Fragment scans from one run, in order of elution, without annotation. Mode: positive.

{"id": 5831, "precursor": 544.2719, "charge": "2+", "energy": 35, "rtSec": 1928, "mz": [310.0685, 328.0828, 329.2961, 330.3059, 415.1049, 457.3821, 488.1300, 498.1309, 506.8414, 516.1238, 526.3242, 526.9566, 535.5378, 572.4177, 613.1857, 631.2573, 673.3932, 724.4352, 742.4345, 759.2178, 760.4043, 761.4114], "relInt": [102, 230, 721, 112, 214, 157, 113, 246, 176, 126, 999, 893, 796, 183, 119, 280, 235, 125, 124, 492, 800, 271]}

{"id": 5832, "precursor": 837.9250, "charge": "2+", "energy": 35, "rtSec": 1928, "mz": [337.2704, 472.2438, 593.3979, 602.3382, 706.0915, 727.9118, 762.6191, 769.4743, 771.3820, 778.2397, 786.5743, 790.0917, 810.4281, 811.3818, 820.0347, 829.0813, 1048.1251, 1154.4834, 1185.6837, 1203.6279, 1204.7473, 1216.6597], "relInt": [98, 125, 149, 218, 144, 134, 136, 300, 214, 244, 97, 115, 96, 117, 580, 105, 257, 172, 202, 999, 116, 179]}

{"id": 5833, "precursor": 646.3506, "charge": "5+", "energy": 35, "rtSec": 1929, "mz": [609.1156, 610.2372, 621.7688, 628.8726, 633.7762, 634.3908, 638.2515, 718.9839, 753.3533, 757.7684, 761.0136, 762.0747, 781.8376, 853.6641, 1878.7931, 1885.6735, 1910.3988, 1931.7616, 1967.7843, 1973.7870, 1977.0917, 1984.2278], "relInt": [999, 111, 32, 37, 40, 330, 38, 32, 40, 35, 679, 66, 38, 39, 50, 33, 107, 97, 66, 49, 51, 175]}

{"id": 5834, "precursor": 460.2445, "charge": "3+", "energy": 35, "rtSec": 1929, "mz": [414.1994, 419.2924, 425.2738, 441.7225, 447.8215, 448.4231, 451.4237, 523.4692, 551.9026, 563.4240, 569.4159, 571.8480, 572.7488, 575.7842, 580.5598, 581.1895, 610.9338, 619.2698, 628.4317, 629.0825, 637.4351, 638.4123], "relInt": [73, 122, 73, 52, 101, 999, 65, 61, 92, 66, 273, 177, 42, 110, 46, 109, 63, 54, 722, 85, 388, 39]}

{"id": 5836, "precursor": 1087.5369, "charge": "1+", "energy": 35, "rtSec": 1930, "mz": [329.3451, 415.3167, 422.4212, 439.3628, 440.3558, 457.3577, 458.4189, 673.4579, 743.3187, 873.4806, 985.4995, 1012.6433, 1013.6887, 1025.6619, 1026.7627, 1043.5532, 1044.6250, 1052.6255, 1057.5497, 1058.6447, 1069.6274, 1070.6373], "relInt": [53, 32, 56, 161, 157, 999, 219, 38, 90, 41, 35, 186, 92, 52, 38, 407, 251, 45, 58, 34, 590, 445]}

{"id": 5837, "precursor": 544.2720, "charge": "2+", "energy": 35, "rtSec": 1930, "mz": [310.0209, 328.0812, 329.2585, 330.2423, 415.1863, 437.5851, 457.3981, 498.1339, 507.0399, 516.1938, 526.5505, 527.4370, 535.3519, 535.9857, 572.4974, 631.1310, 632.3594, 673.4119, 674.4608, 759.1362, 760.4023, 761.5322], "relInt": [79, 155, 442, 72, 125, 79, 128, 185, 170, 74, 999, 166, 327, 226, 118, 189, 68, 128, 87, 260, 606, 290]}

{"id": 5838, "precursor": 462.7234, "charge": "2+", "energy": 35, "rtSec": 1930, "mz": [217.1537, 244.9854, 255.0950, 298.2717, 316.0556, 373.1869, 425.1477, 427.0225, 443.3230, 444.3452, 445.2514, 451.1238, 453.7839, 454.4193, 507.9428, 528.2033, 540.1943, 552.3237, 609.3875, 610.3878, 680.4293, 681.4951], "relInt": [61, 399, 41, 57, 300, 219, 37, 46, 36, 80, 42, 73, 264, 47, 42, 45, 37, 252, 639, 63, 999, 108]}

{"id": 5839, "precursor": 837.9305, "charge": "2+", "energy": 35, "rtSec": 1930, "mz": [337.0609, 472.2465, 602.3377, 706.1616, 728.3779, 762.2760, 763.4345, 769.3592, 770.0104, 771.6619, 778.3082, 790.1157, 798.4313, 806.5165, 820.1809, 1048.3225, 1049.3993, 1185.6312, 1203.6490, 1204.7572, 1216.6725, 1217.6254], "relInt": [129, 134, 256, 117, 242, 142, 119, 231, 179, 234, 236, 187, 141, 137, 612, 335, 124, 161, 999, 176, 234, 119]}

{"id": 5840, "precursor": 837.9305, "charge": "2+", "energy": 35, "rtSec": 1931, "mz": [355.0435, 472.1739, 593.4176, 602.5731, 728.2766, 760.8245, 763.2104, 766.7228, 769.7371, 771.3948, 772.1699, 778.2403, 779.1165, 811.2372, 819.9489, 820.6703, 828.2513, 829.0650, 1154.4878, 1186.6056, 1203.5850, 1204.6348], "relInt": [127, 251, 214, 291, 249, 214, 166, 130, 461, 222, 263, 272, 197, 211, 512, 612, 138, 316, 202, 149, 999, 617]}

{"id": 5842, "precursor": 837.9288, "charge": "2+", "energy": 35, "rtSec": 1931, "mz": [337.1919, 472.3457, 602.6817, 672.8569, 710.1504, 728.1126, 765.2845, 769.7871, 770.5285, 778.4040, 779.1677, 786.8403, 820.0591, 828.9589, 829.6915, 1154.5305, 1185.5255, 1186.7876, 1203.5540, 1204.6715, 1216.2981, 1217.2516], "relInt": [217, 235, 418, 164, 164, 411, 278, 432, 178, 210, 293, 410, 436, 203, 191, 158, 165, 168, 996, 999, 173, 240]}

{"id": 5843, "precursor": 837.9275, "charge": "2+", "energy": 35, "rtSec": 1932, "mz": [337.2248, 472.2404, 602.5738, 677.4407, 705.9941, 727.9277, 757.0985, 762.5327, 769.6850, 771.7360, 778.3891, 786.1834, 790.0303, 790.6367, 810.3045, 820.1798, 1048.4343, 1154.2130, 1185.6406, 1203.7480, 1204.7505, 1216.7112], "relInt": [141, 166, 611, 141, 181, 291, 151, 219, 350, 316, 229, 144, 159, 171, 141, 778, 425, 220, 267, 999, 369, 221]}

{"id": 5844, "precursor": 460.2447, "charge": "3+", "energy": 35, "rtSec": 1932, "mz": [415.9608, 419.3957, 425.2312, 432.6668, 433.2761, 441.7873, 448.3822, 450.4000, 509.1869, 514.8921, 523.5131, 531.5587, 546.4699, 567.1112, 569.2124, 571.9594, 580.8332, 603.2889, 605.8436, 619.9711, 628.4873, 637.4740], "relInt": [99, 164, 102, 110, 46, 70, 999, 53, 55, 75, 109, 116, 46, 59, 435, 260, 161, 51, 46, 70, 985, 410]}

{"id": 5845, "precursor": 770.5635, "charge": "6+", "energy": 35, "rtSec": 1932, "mz": [658.8974, 659.5670, 715.6368, 736.2320, 745.7264, 819.6452, 821.9117, 826.6363, 850.3348, 869.5921, 875.6498, 895.5300, 1026.2452, 1054.7063, 1087.4551, 1947.9486, 1950.8573, 1975.1569, 1982.5719, 1989.1205, 1990.9994, 1996.3094], "relInt": [226, 164, 131, 127, 313, 205, 149, 485, 379, 193, 163, 560, 263, 150, 259, 163, 161, 192, 335, 533, 999, 523]}

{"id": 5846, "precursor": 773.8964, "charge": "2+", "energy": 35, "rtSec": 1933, "mz": [584.3082, 593.7393, 602.6141, 641.9717, 663.8796, 705.5158, 714.3769, 743.3716, 745.4937, 746.2725, 747.2195, 756.1154, 758.1465, 764.7731, 813.9802, 827.4294, 864.5831, 912.9577, 1054.4460, 1088.5438, 1203.6254, 1204.7527], "relInt": [89, 287, 999, 150, 81, 139, 154, 204, 105, 83, 91, 275, 78, 98, 78, 79, 92, 110, 86, 141, 506, 225]}

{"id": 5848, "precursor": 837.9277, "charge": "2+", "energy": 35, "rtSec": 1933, "mz": [337.1789, 373.1165, 472.1672, 593.3777, 602.3887, 603.0142, 677.8716, 706.0527, 728.2693, 762.9901, 769.6281, 771.6664, 778.9839, 810.6712, 820.1680, 829.0269, 1185.7336, 1186.6432, 1203.6278, 1204.7012, 1216.7568, 1217.5930], "relInt": [180, 145, 254, 197, 359, 122, 194, 112, 432, 175, 413, 325, 211, 128, 877, 309, 288, 155, 999, 764, 185, 118]}

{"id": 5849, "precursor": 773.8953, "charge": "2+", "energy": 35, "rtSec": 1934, "mz": [584.7643, 593.3851, 594.1128, 602.4050, 603.0251, 664.0230, 696.5037, 705.4776, 714.5318, 734.0037, 740.4667, 741.8261, 742.9684, 756.1276, 761.9537, 764.8570, 939.1714, 1088.5330, 1106.7061, 1185.7610, 1203.6630, 1204.7500], "relInt": [135, 582, 123, 999, 199, 171, 141, 390, 255, 115, 148, 144, 118, 920, 119, 297, 111, 238, 132, 182, 968, 249]}

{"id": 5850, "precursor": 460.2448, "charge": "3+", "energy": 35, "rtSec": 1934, "mz": [414.1086, 419.1358, 420.2217, 425.2992, 430.5052, 433.1302, 441.8022, 448.5758, 450.9110, 513.5449, 523.3828, 531.2867, 538.0053, 563.2170, 569.1588, 571.8914, 575.9838, 578.9941, 581.0751, 619.5109, 628.4761, 637.5744], "relInt": [83, 57, 30, 42, 36, 68, 31, 999, 34, 36, 66, 32, 75, 82, 281, 232, 30, 36, 130, 77, 988, 307]}

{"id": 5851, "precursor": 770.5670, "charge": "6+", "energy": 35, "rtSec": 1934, "mz": [659.1702, 745.6237, 746.6711, 749.6083, 821.2839, 826.5707, 827.2858, 831.3686, 833.7916, 850.3840, 869.9207, 895.5433, 950.8986, 993.7415, 1087.2117, 1926.1804, 1943.9757, 1971.7281, 1975.2284, 1982.7546, 1999.2864, 1999.9558], "relInt": [545, 470, 265, 232, 294, 812, 260, 180, 184, 359, 336, 763, 286, 518, 313, 222, 780, 259, 999, 213, 261, 241]}

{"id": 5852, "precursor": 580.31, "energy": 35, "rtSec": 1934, "mz": [514.3188, 527.3388, 530.9300, 531.7720, 537.0245, 542.3565, 548.2939, 553.0600, 553.6719, 556.7290, 565.3702, 568.8102, 569.9448, 571.0981], "relInt": [70, 56, 42, 83, 48, 35, 35, 124, 40, 999, 58, 98, 37, 74]}

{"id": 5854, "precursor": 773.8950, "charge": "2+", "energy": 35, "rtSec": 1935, "mz": [344.0208, 441.5283, 459.4570, 593.5547, 602.4911, 654.9367, 663.8427, 664.4957, 692.7816, 705.7184, 714.4949, 743.0013, 743.7028, 748.1078, 755.7802, 756.5149, 760.7202, 764.8627, 1088.6228, 1185.7114, 1203.7581, 1204.7720], "relInt": [83, 73, 67, 178, 999, 84, 137, 71, 75, 159, 85, 70, 74, 95, 230, 137, 71, 120, 189, 124, 413, 255]}

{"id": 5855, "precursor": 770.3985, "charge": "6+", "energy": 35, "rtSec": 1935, "mz": [659.0975, 741.4918, 745.6077, 746.5021, 754.8812, 819.9905, 821.2278, 826.7619, 831.6608, 850.5550, 866.4883, 891.9585, 895.4697, 993.8684, 1025.5952, 1042.7386, 1082.8271, 1888.8043, 1942.9979, 1962.1815, 1988.7101, 1995.6355], "relInt": [513, 167, 440, 300, 214, 166, 288, 999, 227, 735, 232, 262, 782, 324, 162, 176, 184, 318, 285, 186, 213, 376]}

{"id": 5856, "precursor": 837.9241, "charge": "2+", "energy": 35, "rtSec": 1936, "mz": [337.0951, 355.0501, 472.2325, 593.8384, 602.6250, 677.6480, 728.1530, 769.7837, 770.6666, 778.6739, 779.5997, 820.1840, 821.0641, 829.0767, 1009.5980, 1185.5288, 1186.6421, 1203.7166, 1204.7319, 1205.7196, 1216.7009, 1217.7686], "relInt": [117, 76, 181, 117, 485, 167, 300, 268, 140, 290, 82, 427, 115, 327, 90, 112, 110, 999, 460, 147, 148, 77]}

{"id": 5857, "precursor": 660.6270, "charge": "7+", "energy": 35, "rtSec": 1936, "mz": [576.6689, 585.7879, 635.8854, 643.4307, 645.2816, 647.8557, 648.6741, 651.0748, 726.4954, 774.2015, 775.2299, 778.7587, 792.3364, 826.0491, 827.1762, 1876.4537, 1904.8273, 1946.9558, 1956.3523, 1969.3951, 1973.1395, 1989.0966], "relInt": [77, 58, 50, 51, 51, 49, 67, 72, 52, 88, 54, 71, 51, 54, 82, 67, 74, 376, 79, 999, 156, 218]}

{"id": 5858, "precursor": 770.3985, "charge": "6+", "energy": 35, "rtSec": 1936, "mz": [657.9149, 659.1146, 741.3032, 745.6620, 752.9373, 821.0945, 822.2421, 826.6873, 839.7203, 850.3289, 891.9706, 895.5994, 901.2360, 993.6468, 1087.1053, 1878.0485, 1924.9999, 1941.6184, 1954.7440, 1977.4519, 1994.6510, 1996.9934], "relInt": [404, 890, 553, 686, 326, 386, 562, 847, 316, 523, 318, 999, 313, 902, 375, 367, 477, 356, 383, 506, 998, 668]}

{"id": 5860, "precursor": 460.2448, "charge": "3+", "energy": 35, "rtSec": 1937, "mz": [416.3397, 419.4085, 425.3423, 432.7852, 445.0322, 448.5330, 451.2615, 515.1512, 523.5408, 569.2192, 572.0989, 576.0130, 580.9419, 581.7907, 619.3902, 620.0121, 628.5694, 637.6600], "relInt": [47, 130, 57, 45, 31, 949, 64, 37, 112, 95, 249, 83, 142, 38, 51, 40, 999, 411]}

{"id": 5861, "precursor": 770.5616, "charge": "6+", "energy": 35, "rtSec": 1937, "mz": [659.0805, 712.3806, 713.8260, 715.8571, 745.5298, 746.2791, 759.9636, 793.0787, 826.6990, 895.5557, 993.6839, 1025.7437, 1876.1847, 1922.8661, 1946.7849, 1948.6578, 1966.4622, 1972.0519, 1976.1971, 1983.9681, 1991.7699, 1996.2379], "relInt": [99, 88, 81, 79, 80, 76, 99, 72, 249, 124, 131, 72, 75, 88, 111, 125, 155, 999, 129, 174, 270, 939]}

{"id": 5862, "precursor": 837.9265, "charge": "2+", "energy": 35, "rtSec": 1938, "mz": [337.1807, 373.0486, 472.1216, 505.8322, 593.6613, 602.6156, 677.5781, 728.2875, 766.6763, 769.8326, 778.4852, 779.1154, 820.1546, 821.0185, 829.1734, 1185.5774, 1186.8408, 1203.6022, 1204.6572, 1205.7002, 1216.6610, 1217.6014], "relInt": [188, 140, 269, 108, 245, 639, 163, 407, 119, 345, 214, 208, 731, 162, 476, 147, 110, 999, 690, 203, 319, 191]}

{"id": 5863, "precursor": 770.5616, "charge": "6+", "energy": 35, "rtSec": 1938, "mz": [585.7088, 659.0525, 730.2180, 740.9009, 745.5493, 749.2792, 821.2925, 826.5920, 831.6850, 850.1282, 866.3363, 895.4509, 977.8144, 993.4510, 1026.0541, 1087.0710, 1887.1219, 1905.3546, 1945.0702, 1946.7843, 1947.8733, 1990.8456], "relInt": [311, 658, 234, 246, 597, 311, 403, 999, 232, 440, 275, 613, 307, 300, 261, 584, 223, 397, 362, 456, 242, 500]}

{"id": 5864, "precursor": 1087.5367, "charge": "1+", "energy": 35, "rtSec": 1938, "mz": [329.2708, 422.3393, 439.2915, 440.3576, 441.2958, 457.3749, 458.4472, 459.4099, 573.2878, 656.5746, 761.5187, 975.4530, 1013.3152, 1014.5237, 1026.5149, 1043.8861, 1044.6587, 1045.6139, 1048.6946, 1058.6660, 1070.5676, 1071.5717], "relInt": [71, 59, 139, 250, 102, 834, 520, 151, 53, 63, 52, 53, 238, 116, 50, 67, 417, 326, 68, 68, 999, 540]}

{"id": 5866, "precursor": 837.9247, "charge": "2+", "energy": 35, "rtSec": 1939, "mz": [337.2945, 373.0873, 472.1901, 593.6653, 602.5762, 677.7180, 719.1890, 728.1347, 729.1656, 766.6785, 769.7164, 778.6528, 819.9396, 820.5947, 821.5215, 829.0153, 983.7607, 1185.5874, 1203.6742, 1204.6401, 1205.6422, 1216.6990], "relInt": [114, 120, 220, 138, 278, 162, 96, 330, 130, 119, 227, 325, 251, 439, 126, 201, 97, 102, 999, 544, 215, 217]}

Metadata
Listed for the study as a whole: food metagenome, blank sample
Mass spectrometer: LTQ-FT (Thermo Fisher Scientific)
This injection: food: Pork hum; organism: food metagenome
Dataset: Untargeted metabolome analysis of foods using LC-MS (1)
